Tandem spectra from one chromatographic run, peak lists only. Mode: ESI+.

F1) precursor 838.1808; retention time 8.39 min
ProductMz    Height
-------------------------
778.6033     100
654.6134     66
779.6074     65
655.6171     24
838.1791     17

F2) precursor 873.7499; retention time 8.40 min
ProductMz    Height
-------------------------
815.6982     100
184.0737     16
873.7496     12

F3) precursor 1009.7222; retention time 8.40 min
ProductMz    Height
-------------------------
815.6967     100
1009.7181    23
184.0730     14

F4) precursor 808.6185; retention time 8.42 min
ProductMz    Height
-------------------------
808.6118     100
361.2715     24
448.3514     18
667.5980     9
184.0722     3
484.2817     2
790.5972     1
363.3599     1
522.3902     1

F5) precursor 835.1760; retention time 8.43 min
ProductMz    Height
-------------------------
835.1705     100
361.2727     11
776.5883     8
474.3639     8
805.6381     7
475.3694     6
614.6177     5
693.6142     4
632.6313     4
694.6168     4
776.6461     4
362.2697     3
184.0741     3
652.5961     2
565.0713     2
633.6404     2
484.2798     2
777.6444     2
615.6149     2
832.9523     1
519.3437     1
795.5692     1
775.4735     1
371.0526     1
831.5883     1
376.3875     1
694.6384     1
831.9728     1
390.3810     1
387.3030     1
195.0361     1
392.3840     1
806.1167     1
203.1790     1
238.9963     1
832.6166     1

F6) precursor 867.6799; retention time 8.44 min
ProductMz    Height
-------------------------
867.6771     100
809.5925     33
184.0723     17
808.5634     4
361.2692     3
808.6008     3
837.6391     2
832.4281     2
668.6086     2
726.6116     2
673.6372     2
808.6293     2
778.6362     2

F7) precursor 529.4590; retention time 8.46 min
ProductMz    Height
-------------------------
529.4578     100
259.1663     30
165.0566     25
473.3971     24
221.1180     23
147.0447     17
203.1079     15
277.1801     6
335.2361     3
195.0419     2
188.0848     2

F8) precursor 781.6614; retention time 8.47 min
ProductMz    Height
-------------------------
781.6608     100
619.5243     87
184.0727     11
721.5250     11
722.4880     10
721.4964     9
579.5236     8
598.4865     8
722.5390     8
721.4636     7
746.6054     7
764.5126     6
677.5769     6
59.0620      6
746.6451     5
598.5101     5
282.2757     5
306.2804     5
764.6263     4
719.5028     4

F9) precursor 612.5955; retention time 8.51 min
ProductMz    Height
-------------------------
577.5176     100
313.2741     52
339.2883     47
264.2662     35
594.5919     11
595.5337     10
579.5354     5

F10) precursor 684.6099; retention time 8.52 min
ProductMz    Height
-------------------------
684.6186     100
88.0768      19
666.6450     14
666.6165     7
429.0882     6
630.6175     2
341.0103     2
619.5142     2
282.2813     2
648.6348     2
439.3426     2
648.6254     1
537.4954     1
397.3066     1
59.0631      1
70.0651      1
264.2708     1

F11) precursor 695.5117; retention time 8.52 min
ProductMz    Height
-------------------------
695.5102     100
635.4889     34
580.5359     32
323.2241     16
295.1934     10
341.2370     4
313.2044     3
579.4581     3
369.2244     2
379.2477     2
351.2181     1

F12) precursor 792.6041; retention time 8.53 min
ProductMz    Height
-------------------------
195.0366     100
493.3865     19
196.0396     16
603.5334     8
116.9684     5

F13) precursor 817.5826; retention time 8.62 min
ProductMz    Height
-------------------------
184.0734     100
195.0359     50
817.5858     13
185.0760     11

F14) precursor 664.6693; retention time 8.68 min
ProductMz    Height
-------------------------
664.6636     100
646.6347     66
59.0624      12
279.2870     10
278.2834     9
628.6304     6
280.2912     5
629.5291     4

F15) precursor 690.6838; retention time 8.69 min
ProductMz    Height
-------------------------
690.6800     100
59.0632      12
632.6298     3
369.3471     2
655.5519     2
417.3328     1
337.2806     1
614.6256     1
673.5819     1
393.3293     1
369.3669     1
688.4634     1

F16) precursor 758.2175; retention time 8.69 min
ProductMz    Height
-------------------------
758.2178     100
281.0508     15
503.1075     11
429.0882     8
341.0170     8
415.0356     7
184.0727     7
355.0696     5
221.0835     3
299.0627     2
326.9669     2
207.0322     1
147.0659     1
295.0997     1
266.9978     1
324.9846     1

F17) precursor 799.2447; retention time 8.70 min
ProductMz    Height
-------------------------
411.0462     100
217.0181     54
799.2446     37
605.0731     30
587.0585     7

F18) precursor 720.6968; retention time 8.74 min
ProductMz    Height
-------------------------
720.6941     100
59.0628      12
579.5334     6
644.6281     3
184.0713     1
369.3475     1
644.6545     1
662.6353     1
718.3005     1

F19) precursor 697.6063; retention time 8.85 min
ProductMz    Height
-------------------------
697.6041     100
370.3526     55
369.3489     29
59.0622      27
582.5358     12
679.5864     10
293.2126     8
312.2290     8
680.5656     7
680.5437     4
294.2141     3
680.4072     3
311.2292     3

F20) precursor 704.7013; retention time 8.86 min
ProductMz    Height
-------------------------
184.0739     100
631.6115     50
704.6975     43
133.0871     30
383.3356     25
337.2663     14
335.2354     14
185.0763     14
124.9974     6
86.0984      5
335.2204     5

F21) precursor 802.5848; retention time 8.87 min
ProductMz    Height
-------------------------
427.2500     100
359.3156     72
341.3040     58
184.0728     39
483.3844     17
802.5847     16
785.5567     12
267.2679     11

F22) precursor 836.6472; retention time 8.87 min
ProductMz    Height
-------------------------
836.6464     100
361.2724     18
476.3847     16
695.6328     8
184.0712     2
484.2931     1
777.5914     1
378.4117     1
391.3970     1
801.4964     1
818.6319     1
203.1787     1

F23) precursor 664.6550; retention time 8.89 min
ProductMz    Height
-------------------------
646.6459     100
664.6567     97
298.3101     7
628.6399     6

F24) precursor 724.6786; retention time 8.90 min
ProductMz    Height
-------------------------
724.6791     100
100.1135     42
664.5228     36
323.2244     14
324.2310     9
83.0864      3
341.2386     3
380.2600     2
342.2391     2

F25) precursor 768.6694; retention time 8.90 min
ProductMz    Height
-------------------------
768.6706     100
708.5737     52
467.3733     46
495.4064     39
310.3106     29
579.5277     28
361.2755     19
144.0996     16
708.5451     16
184.0747     12
579.5463     9
627.5599     9
647.5617     9
733.6602     9
627.5233     8
709.5297     7
647.5447     7
408.2297     4
664.5533     4
609.5859     4
607.5803     4
593.5624     4
481.3785     3
726.5289     3
709.5861     3
648.5639     3

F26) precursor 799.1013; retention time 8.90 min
ProductMz    Height
-------------------------
411.0468     100
217.0182     57
605.0737     31
799.1001     20
587.0622     9

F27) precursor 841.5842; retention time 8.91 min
ProductMz    Height
-------------------------
647.5559     100
841.5850     78
217.0181     59

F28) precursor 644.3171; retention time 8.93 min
ProductMz    Height
-------------------------
609.5693     100
608.5671     23
342.3087     18
343.3116     11
341.3054     11
607.5656     5

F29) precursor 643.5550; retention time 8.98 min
ProductMz    Height
-------------------------
608.5659     100
342.3089     33
341.3051     31
607.5646     9
610.1848     6
626.5785     6

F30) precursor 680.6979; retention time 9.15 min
ProductMz    Height
-------------------------
680.6995     100
663.4540     21
59.0626      13
662.6705     8
607.3889     7
369.3519     6
495.2650     6
551.3298     5
645.5571     3
622.6496     3
621.0395     2
293.3072     1
645.5779     1
662.6321     1

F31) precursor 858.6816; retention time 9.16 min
ProductMz    Height
-------------------------
195.0361     100
184.0746     19
793.5568     15
763.5215     14
775.5282     10
646.6379     7
116.9691     6
237.0824     6
805.5692     6
763.4921     5

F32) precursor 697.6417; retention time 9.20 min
ProductMz    Height
-------------------------
679.6792     100
59.0632      92
582.5416     73
341.3022     32
580.5452     18
680.5882     16
370.3716     12
398.3478     11
342.3054     10
680.4733     9
662.6292     9
503.3959     9
340.2981     9
582.5709     8
339.2920     8
369.3511     8
661.6711     7
643.6589     7
397.4089     7
381.3213     7
369.3333     7
679.6447     6
311.3184     6
580.5345     6
282.2856     6
413.3668     6
409.2651     5
581.5377     5
370.3452     5
318.2872     5
509.4622     5
503.2946     5

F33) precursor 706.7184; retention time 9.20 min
ProductMz    Height
-------------------------
369.3513     100
706.7171     61
671.5794     31
647.5545     10
59.0629      8
648.5546     6
367.3320     5
303.2324     5
407.3495     4

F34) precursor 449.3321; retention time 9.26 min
ProductMz    Height
-------------------------
449.3362     100
59.0624      88
195.0351     34
255.1177     22
196.0386     15
116.9675     15
329.0120     11
391.0831     9
254.0952     5

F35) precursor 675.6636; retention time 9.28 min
ProductMz    Height
-------------------------
640.6251     100
360.3513     37
675.6593     11
658.6369     5
642.2854     5

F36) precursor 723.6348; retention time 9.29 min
ProductMz    Height
-------------------------
723.6351     100
59.0629      20
323.2177     5
664.6484     5
663.5233     5
688.6346     4
688.6463     4
466.3875     3
607.4901     2
335.2151     2
705.6818     2
664.6136     2
706.5057     1
195.0321     1
706.4825     1

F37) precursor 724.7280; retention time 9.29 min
ProductMz    Height
-------------------------
724.7239     100
59.0628      18
664.5072     6
100.1137     4
664.6468     3
664.5572     2
664.6664     2
324.2288     2
324.2523     2
507.4326     2
707.5126     2
707.6515     2
637.6835     1
361.2830     1
361.2669     1
339.3005     1

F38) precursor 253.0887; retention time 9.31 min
ProductMz    Height
-------------------------
195.0363     100
116.9686     74
59.0632      43
253.0899     11
134.9786     7

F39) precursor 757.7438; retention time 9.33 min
ProductMz    Height
-------------------------
757.7418     100
675.5882     34
100.1128     31
697.5866     27
338.2444     7
337.2432     6
83.0872      2
715.5828     2
398.2996     2
355.2501     2

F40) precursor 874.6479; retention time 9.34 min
ProductMz    Height
-------------------------
680.6202     100
874.6481     83
217.0183     50

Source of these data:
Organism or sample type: Homo sapiens
Method: positive mode QTOF
Clinical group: bipolar disorder (type I)
Material: fasted plasma
Study: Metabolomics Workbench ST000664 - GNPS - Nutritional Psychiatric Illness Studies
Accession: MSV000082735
